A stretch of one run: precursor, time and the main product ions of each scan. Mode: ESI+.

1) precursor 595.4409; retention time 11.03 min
593.327 50
526.293 55
525.929 50
525.345 49
525.287 66
430.931 50
395.207 49
264.965 51
243.126 48
226.946 100

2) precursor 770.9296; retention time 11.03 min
768.732 23
635.869 24
498.903 59
430.915 72
362.930 50
332.014 26
227.962 24
226.950 100
184.901 24
158.964 29

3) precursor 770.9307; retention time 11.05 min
635.024 14
567.019 32
499.022 39
432.013 15
431.021 39
430.338 15
363.016 24
228.016 18
227.006 100
159.003 30

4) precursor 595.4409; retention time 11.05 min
538.714 40
526.416 52
525.418 48
451.330 35
363.008 59
252.939 57
227.004 100
217.161 36
202.121 37
185.027 53

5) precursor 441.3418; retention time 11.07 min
439.349 100
439.117 49
438.343 56
399.281 53
391.288 53
375.915 64
375.194 57
371.248 71
305.053 67
175.058 49

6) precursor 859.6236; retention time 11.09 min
857.789 23
857.773 19
584.021 20
532.383 19
531.374 17
455.419 17
443.414 14
442.403 24
441.404 100
227.005 30

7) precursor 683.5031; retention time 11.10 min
681.606 100
680.902 53
680.655 49
583.547 49
577.562 50
549.589 66
548.592 61
535.427 55
227.012 90
135.031 46

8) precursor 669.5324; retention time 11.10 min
667.710 71
667.563 100
666.813 34
448.025 45
431.013 64
363.014 94
311.369 40
283.330 75
227.007 47
159.006 38

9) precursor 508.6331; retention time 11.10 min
505.463 81
491.680 47
469.445 45
442.412 67
441.405 100
438.337 44
438.296 66
318.874 43
227.186 51
183.144 47

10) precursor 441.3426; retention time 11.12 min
439.717 85
439.097 10
439.001 9
438.714 100
438.448 36
391.375 8
372.359 8
371.340 11
340.220 9
233.266 9

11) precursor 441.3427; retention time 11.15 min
439.719 86
439.532 15
438.712 100
438.449 24
372.349 9
371.335 14
316.311 11
315.325 9
309.035 9
130.051 8

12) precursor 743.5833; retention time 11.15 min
741.851 54
729.534 41
602.789 33
470.148 35
295.259 33
266.093 100
227.061 47
177.216 36
130.051 44
99.090 34

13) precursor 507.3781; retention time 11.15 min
505.558 40
504.557 39
469.554 100
441.180 30
438.454 34
437.449 62
337.307 36
302.132 46
224.068 35
142.129 32

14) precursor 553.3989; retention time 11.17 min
551.898 17
551.619 75
550.892 21
550.612 6
534.785 15
499.526 14
498.523 41
497.517 100
441.430 6
122.157 7

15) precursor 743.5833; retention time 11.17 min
740.957 47
725.896 44
716.823 43
631.685 50
538.169 51
475.166 60
266.091 69
227.060 100
217.211 63
159.042 44

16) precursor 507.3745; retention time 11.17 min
505.581 90
504.525 82
469.556 100
441.507 99
438.453 82
262.264 62
200.204 61
185.981 60
185.133 56
130.051 59

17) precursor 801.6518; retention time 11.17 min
800.096 28
799.856 38
664.184 25
663.424 25
431.119 29
363.095 42
342.309 23
321.115 23
227.060 100
159.040 50

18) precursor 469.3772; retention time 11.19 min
467.474 41
467.044 28
402.145 28
266.097 100
221.259 27
215.222 29
172.197 56
159.042 33
122.151 30
116.107 47

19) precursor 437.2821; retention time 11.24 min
435.509 66
435.432 39
434.699 43
434.495 97
420.385 38
371.345 39
321.018 100
253.252 58
252.999 89
159.040 79

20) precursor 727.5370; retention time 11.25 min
685.765 89
681.458 71
641.650 66
584.168 66
475.530 63
305.126 62
287.286 62
229.075 62
227.061 100
151.153 65

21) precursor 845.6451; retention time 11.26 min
844.013 37
603.588 71
577.557 32
548.551 31
517.515 67
463.465 31
462.464 100
461.459 36
447.433 95
441.506 31

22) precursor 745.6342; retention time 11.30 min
743.785 100
743.663 99
742.859 65
489.513 61
470.031 64
431.026 63
371.263 67
338.247 72
266.033 80
107.091 65

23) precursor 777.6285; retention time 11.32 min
775.586 100
774.864 36
774.594 80
773.607 39
644.482 36
445.124 33
371.114 35
332.257 33
298.973 33
226.955 44

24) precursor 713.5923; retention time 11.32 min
711.431 100
666.559 31
643.563 29
521.229 32
508.939 29
494.578 29
442.872 32
430.933 44
422.970 29
226.951 57

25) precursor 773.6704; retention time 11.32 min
771.621 11
771.487 100
583.910 11
498.905 19
430.915 39
362.927 10
227.962 10
227.199 40
226.951 38
158.961 30

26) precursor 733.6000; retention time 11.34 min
731.575 83
731.413 53
730.577 70
567.281 44
518.348 41
430.917 87
287.142 63
240.140 48
226.949 100
158.962 73

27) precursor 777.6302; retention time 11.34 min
775.873 40
775.596 71
774.869 38
774.586 37
773.598 100
772.260 37
643.560 57
494.565 79
228.962 44
227.213 59

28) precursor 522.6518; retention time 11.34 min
520.587 59
519.556 36
504.486 74
480.515 100
393.250 29
278.245 29
271.318 27
270.318 33
262.251 54
250.250 32

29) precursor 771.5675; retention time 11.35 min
769.508 14
634.877 28
566.912 15
566.883 15
498.899 27
430.916 31
362.923 23
227.204 23
226.952 100
158.961 16

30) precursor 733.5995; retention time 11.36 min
731.674 25
730.561 53
729.557 23
469.315 24
430.913 38
362.922 30
294.222 33
236.178 24
226.950 100
208.122 23

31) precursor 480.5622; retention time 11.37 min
442.297 32
441.296 100
347.031 30
257.271 39
256.264 57
228.237 46
227.194 26
217.101 26
167.032 25
138.055 29

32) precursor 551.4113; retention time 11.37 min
520.347 55
481.262 100
465.242 58
398.356 48
311.017 50
296.332 47
264.268 47
244.956 56
226.956 78
133.090 53

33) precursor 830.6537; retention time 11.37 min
830.643 46
828.662 53
828.625 45
828.562 100
827.633 52
827.551 67
613.439 44
226.953 63
211.089 43
158.961 94

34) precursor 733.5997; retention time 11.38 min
731.579 79
730.582 81
729.571 90
227.200 100

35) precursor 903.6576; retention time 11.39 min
903.660 28
662.305 43
661.301 49
634.870 31
576.268 52
575.266 100
549.282 28
548.267 45
547.271 52
226.951 73

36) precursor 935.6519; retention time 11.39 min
933.571 68
694.293 43
693.283 84
609.254 20
608.280 24
607.254 48
605.274 34
504.246 38
503.245 100
226.950 37

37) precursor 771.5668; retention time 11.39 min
769.502 24
634.870 25
566.891 61
498.907 53
494.560 31
430.913 100
362.924 43
265.966 33
226.951 55
158.967 35

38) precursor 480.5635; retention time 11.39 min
478.319 47
474.377 34
442.297 71
441.297 100
347.662 42
315.154 32
256.266 84
228.231 60
126.024 32
90.981 34

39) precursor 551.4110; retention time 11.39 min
548.517 100
540.123 87
515.686 90
393.226 98
336.893 83
254.285 87
254.150 92
201.071 85
199.090 82
186.087 85

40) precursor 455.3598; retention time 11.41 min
453.791 47
453.523 100
452.520 64
412.302 25
352.300 29
340.963 26
315.193 26
215.086 25
170.070 25
158.964 26

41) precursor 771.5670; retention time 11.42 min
769.459 21
634.867 35
566.890 32
498.897 42
430.914 49
362.923 24
312.289 22
227.198 39
226.951 100
158.967 21

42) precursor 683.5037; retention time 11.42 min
679.946 26
498.182 26
494.564 38
408.255 27
366.004 30
311.312 30
265.963 27
243.940 37
226.954 100
129.991 27

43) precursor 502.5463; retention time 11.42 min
500.523 100
500.303 46
477.272 42
457.293 43
437.237 98
336.966 40
232.978 37
227.953 39
226.950 94
198.963 51

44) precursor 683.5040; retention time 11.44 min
669.180 63
660.964 59
622.892 65
619.547 63
400.979 100
391.259 57
373.270 60
323.185 57
158.966 62
120.988 67

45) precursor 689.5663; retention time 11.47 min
687.573 76
687.388 100
685.443 50
586.472 71
488.164 50
291.236 48
269.100 53
247.207 50
226.951 97
132.985 47

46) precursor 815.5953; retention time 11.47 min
813.546 100
813.470 57
745.431 65
562.277 56
561.297 69
494.570 59
461.857 50
362.922 67
226.951 73
121.100 49

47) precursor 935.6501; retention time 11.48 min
933.578 18
694.297 23
693.289 62
608.256 14
607.255 31
606.280 11
520.244 10
505.249 11
504.248 45
503.243 100

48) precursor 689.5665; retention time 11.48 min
687.583 71
687.527 54
687.455 59
687.393 100
620.407 50
560.457 57
431.083 62
420.844 55
257.099 59
226.950 50

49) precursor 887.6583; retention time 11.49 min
869.552 23
669.469 23
576.271 31
575.259 100
547.266 26
515.242 48
473.236 34
469.325 23
455.309 22
441.301 26

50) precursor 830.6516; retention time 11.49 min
828.725 48
827.632 70
827.555 48
826.673 46
603.459 43
579.405 73
558.368 47
539.347 49
517.255 63
226.948 100

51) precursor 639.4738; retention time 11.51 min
569.309 100
520.621 35
381.310 33
283.260 47
245.153 37
235.256 32
226.953 75
201.038 33
190.135 39
156.144 34

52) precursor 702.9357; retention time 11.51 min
701.392 30
700.496 28
699.491 49
698.984 28
634.882 19
498.911 20
430.913 89
321.164 31
226.951 100
158.963 27

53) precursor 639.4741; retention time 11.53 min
637.389 50
606.400 56
593.295 46
569.321 55
553.294 63
385.256 48
363.937 68
269.208 47
226.950 100
154.062 43

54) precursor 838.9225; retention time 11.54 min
835.638 15
771.474 19
702.864 21
634.879 14
566.886 19
430.909 17
362.925 11
226.952 100
213.147 9
158.962 21

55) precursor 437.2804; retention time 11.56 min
435.289 52
434.291 100
373.147 41
351.207 31
320.868 43
252.880 40
227.090 37
184.887 37
182.121 38
164.989 31

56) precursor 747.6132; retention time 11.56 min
745.551 100
745.429 48
744.710 38
744.042 28
717.528 25
447.957 28
350.029 25
317.175 31
313.232 27
226.950 51

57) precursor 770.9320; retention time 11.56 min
768.519 28
767.516 30
634.880 30
566.887 33
498.899 41
430.912 44
362.930 25
266.966 20
226.951 100
158.965 22

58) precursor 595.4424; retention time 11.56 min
532.462 49
527.288 48
526.286 69
525.277 78
492.551 44
369.236 47
294.940 57
254.283 70
226.951 100
184.887 71

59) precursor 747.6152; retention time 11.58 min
745.738 100
745.626 26
744.999 26
744.931 29
743.751 29
679.643 26
644.491 23
227.006 98
223.155 24
60.081 25

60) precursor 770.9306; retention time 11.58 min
768.704 16
767.705 33
655.547 19
567.029 18
500.017 18
499.021 21
431.012 16
363.014 25
227.006 100
159.002 19

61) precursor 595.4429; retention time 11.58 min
593.648 37
593.514 45
563.484 38
547.387 34
529.964 35
525.414 69
509.391 51
329.324 48
227.003 100
116.103 34

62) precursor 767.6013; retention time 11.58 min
765.731 22
655.552 27
635.039 20
543.404 28
499.020 51
463.417 18
431.013 42
363.012 23
227.005 100
158.998 59

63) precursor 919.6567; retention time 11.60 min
918.155 75
918.022 76
901.972 100
885.977 57
832.957 84
685.797 80
676.646 66
675.643 94
589.565 60
159.043 83

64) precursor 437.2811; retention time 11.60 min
435.503 44
435.408 55
434.494 89
434.342 34
365.244 46
300.222 38
299.278 34
271.114 34
252.989 34
184.981 100

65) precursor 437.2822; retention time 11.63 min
435.501 78
435.430 61
434.493 100
434.417 49
371.340 50
369.364 50
321.016 67
184.982 72
162.128 52
135.167 56

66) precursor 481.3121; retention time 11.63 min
441.507 100
416.720 23
412.016 18
381.396 21
339.982 17
339.344 21
327.881 17
305.143 21
210.214 26
147.188 22

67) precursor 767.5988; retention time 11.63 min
656.713 15
655.709 100
567.161 21
543.532 81
499.138 43
464.531 15
463.532 30
431.125 42
363.104 19
227.063 70

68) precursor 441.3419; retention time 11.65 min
439.728 48
439.539 65
439.447 53
438.714 70
438.449 100
419.431 41
275.243 44
259.194 40
227.070 55
143.102 42

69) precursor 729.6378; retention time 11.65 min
727.933 17
727.809 100
686.753 10
661.702 11
593.090 13
442.515 10
373.444 9
363.093 10
227.061 14
217.022 10

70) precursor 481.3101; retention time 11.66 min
479.508 34
478.454 38
463.878 28
442.506 69
441.509 100
391.393 32
311.374 29
259.232 34
188.189 33
91.036 29

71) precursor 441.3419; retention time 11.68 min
439.723 92
439.512 48
439.458 65
438.712 100
438.452 70
383.335 43
355.162 53
331.354 42
315.314 70
159.933 42

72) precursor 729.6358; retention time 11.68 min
727.935 23
727.885 13
727.812 100
685.778 13
591.782 12
419.476 8
374.455 8
373.462 9
269.077 9
227.063 12

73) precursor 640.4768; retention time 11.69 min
638.917 74
637.616 47
571.664 47
569.592 100
486.567 59
486.439 51
266.087 46
231.098 49
227.060 93
108.131 52

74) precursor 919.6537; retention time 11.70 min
918.143 44
918.018 80
902.988 45
901.979 92
876.993 45
875.991 63
833.952 89
832.949 100
591.541 79
503.488 65

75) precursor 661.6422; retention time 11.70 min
659.916 26
659.797 47
659.691 29
652.850 27
615.861 41
592.787 68
591.778 100
353.065 24
323.367 23
227.066 35

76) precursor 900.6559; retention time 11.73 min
886.981 98
842.964 86
841.960 100
661.612 71
591.551 67
575.544 67
520.496 73
505.469 71
504.494 75
227.061 85

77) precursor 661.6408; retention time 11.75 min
659.883 27
659.682 18
615.863 29
594.791 16
593.778 16
592.788 75
591.777 100
363.102 19
227.061 32
159.040 53

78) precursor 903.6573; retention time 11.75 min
902.008 94
900.992 92
885.977 33
842.952 32
841.954 50
575.555 36
520.497 33
503.485 28
461.443 27
227.062 100

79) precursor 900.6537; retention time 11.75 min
898.111 44
886.987 55
843.969 38
842.957 64
841.964 100
575.538 40
504.489 38
503.480 43
291.333 37
227.060 45

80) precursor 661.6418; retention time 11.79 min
659.700 15
658.909 24
658.696 14
615.861 37
593.779 16
592.785 70
591.782 100
363.103 16
257.087 18
227.058 27

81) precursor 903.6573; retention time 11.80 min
902.004 58
900.994 77
886.992 18
885.982 27
842.961 30
841.960 36
635.179 26
520.490 23
492.491 23
227.059 100

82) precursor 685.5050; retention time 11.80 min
683.893 6
683.764 100
682.962 7
682.868 6
682.119 5
600.662 5
227.056 9
199.185 5
190.996 5
121.016 6

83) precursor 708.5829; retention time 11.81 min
665.785 15
664.781 22
663.767 53
608.683 15
607.689 31
552.599 22
551.593 39
496.502 30
495.502 100
439.418 25

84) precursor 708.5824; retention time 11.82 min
665.779 15
664.780 33
663.772 78
608.688 13
607.686 13
552.605 14
551.594 55
496.509 38
495.505 100
439.414 19

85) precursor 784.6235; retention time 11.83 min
782.899 9
584.158 9
380.115 8
363.122 9
255.284 8
244.061 9
227.060 16
125.168 12
122.155 100
107.122 12

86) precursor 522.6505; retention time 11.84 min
520.818 100
520.584 47
520.079 38
519.814 56
519.588 45
466.758 39
452.518 41
345.867 40
335.073 35
321.028 36

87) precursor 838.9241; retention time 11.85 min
771.859 15
703.207 21
567.159 33
431.122 26
363.100 15
295.077 23
227.060 74
174.166 21
173.163 100
159.039 14

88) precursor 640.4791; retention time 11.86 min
638.976 51
637.950 52
570.589 100
569.592 67
465.345 57
439.429 59
331.374 53
259.244 51
227.057 69
227.008 52

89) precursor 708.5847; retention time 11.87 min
665.786 10
664.782 69
663.779 100
608.695 8
607.687 19
552.602 15
551.599 46
496.512 17
495.509 82
439.418 17

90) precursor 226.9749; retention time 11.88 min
185.200 15
183.049 12
183.012 8
170.167 6
159.042 100
157.070 6
144.028 14
117.030 8
101.091 6
91.022 11

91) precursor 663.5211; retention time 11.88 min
661.896 20
608.699 17
607.687 34
551.599 27
497.514 12
496.514 22
495.507 100
439.418 44
431.121 12
383.328 21

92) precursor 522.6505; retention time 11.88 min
520.834 100
520.080 34
519.818 44
519.254 52
506.784 32
464.742 42
437.455 32
329.327 36
253.020 36
185.975 40

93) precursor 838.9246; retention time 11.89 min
771.221 11
703.212 17
685.768 7
567.165 26
538.177 6
431.127 12
227.061 39
176.227 7
173.163 100
159.041 10

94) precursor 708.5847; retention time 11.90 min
665.623 8
664.619 38
663.618 100
608.544 5
607.541 11
552.467 9
551.462 29
496.390 18
495.388 59
439.310 15

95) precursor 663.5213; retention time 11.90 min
661.736 25
607.537 35
496.387 32
495.385 100
440.313 17
439.312 52
383.234 29
363.015 18
304.344 20
303.341 30

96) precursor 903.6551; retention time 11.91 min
703.035 36
607.429 36
606.433 63
521.374 38
520.368 70
519.365 34
461.337 48
363.015 40
245.161 41
227.008 100

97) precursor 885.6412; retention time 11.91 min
815.710 34
610.406 33
551.385 35
363.013 41
229.195 33
227.175 49
227.144 61
227.006 92
219.159 49
217.156 100

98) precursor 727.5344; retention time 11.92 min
687.612 13
686.607 50
685.604 100

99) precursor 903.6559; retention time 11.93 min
635.286 45
606.284 54
521.249 62
520.243 82
519.239 59
505.219 51
492.248 58
245.100 78
243.085 75
226.952 100

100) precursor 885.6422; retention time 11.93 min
826.537 46
825.523 57
685.433 45
593.303 40
533.380 56
362.921 43
294.941 43
270.971 45
226.953 67
217.102 100

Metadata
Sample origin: Cyanobacteria
MS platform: maXis
Preparation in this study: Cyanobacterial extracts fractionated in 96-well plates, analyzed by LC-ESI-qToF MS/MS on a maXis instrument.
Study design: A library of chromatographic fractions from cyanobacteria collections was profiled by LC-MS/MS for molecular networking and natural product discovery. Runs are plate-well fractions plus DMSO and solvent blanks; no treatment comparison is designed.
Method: LC-ESI-qToF MS/MS, maXis
Project: Cyanobacteria
